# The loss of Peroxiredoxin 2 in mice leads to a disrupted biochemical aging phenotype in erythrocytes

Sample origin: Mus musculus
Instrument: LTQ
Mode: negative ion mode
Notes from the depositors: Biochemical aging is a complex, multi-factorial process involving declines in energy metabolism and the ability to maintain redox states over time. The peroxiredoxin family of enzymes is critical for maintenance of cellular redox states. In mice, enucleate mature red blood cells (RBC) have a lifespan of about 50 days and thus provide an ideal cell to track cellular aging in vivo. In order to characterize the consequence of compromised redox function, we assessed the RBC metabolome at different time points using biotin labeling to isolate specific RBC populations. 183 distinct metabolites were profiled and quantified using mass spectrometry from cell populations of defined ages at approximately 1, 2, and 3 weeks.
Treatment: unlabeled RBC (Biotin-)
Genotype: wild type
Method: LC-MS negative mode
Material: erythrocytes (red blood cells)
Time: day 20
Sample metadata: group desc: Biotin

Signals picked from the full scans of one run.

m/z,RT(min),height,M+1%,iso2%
362.6,6.39,2.0e3,-,-
516.6,6.39,1.9e3,-,-
351.4,6.39,1.9e3,-,-
569.7,6.39,1.8e3,-,-
554.7,6.39,1.5e3,-,-
470.9,6.39,1.2e3,-,-
307.2,6.39,1.1e3,-,-
323.2,6.39,1.1e3,-,-
375.5,6.39,9.5e2,-,-
520.3,6.39,9.2e2,-,-
454.0,6.39,9.1e2,-,-
228.4,6.40,1.0e4,-,-
427.1,6.40,2.9e3,-,-
456.9,6.40,1.5e3,-,-
530.8,6.40,1.4e3,-,-
420.3,6.40,1.2e3,-,-
522.2,6.40,1.2e3,-,-
292.1,6.40,1.1e3,-,-
527.8,6.40,1.1e3,-,-
350.4,6.40,1.9e3,-,-
442.7,6.40,1.8e3,-,-
267.5,6.40,1.7e3,-,-
483.8,6.40,1.3e3,-,-
425.6,6.40,1.1e3,-,-
670.8,6.40,1.1e3,-,-
374.6,6.40,1.0e3,-,-
104.2,6.41,1.1e4,-,-
259.0,6.41,8.0e3,-,-
365.4,6.41,2.5e3,-,-
288.9,6.41,1.4e3,-,-
448.4,6.41,1.2e3,-,-
523.5,6.41,9.5e2,-,-
528.6,6.41,9.5e2,-,-
192.3,6.42,3.9e3,-,-
264.6,6.42,2.9e3,-,-
440.1,6.42,2.2e3,-,-
409.4,6.42,1.9e3,-,-
497.5,6.42,1.8e3,-,-
353.1,6.42,1.6e3,-,-
453.5,6.42,1.3e3,-,-
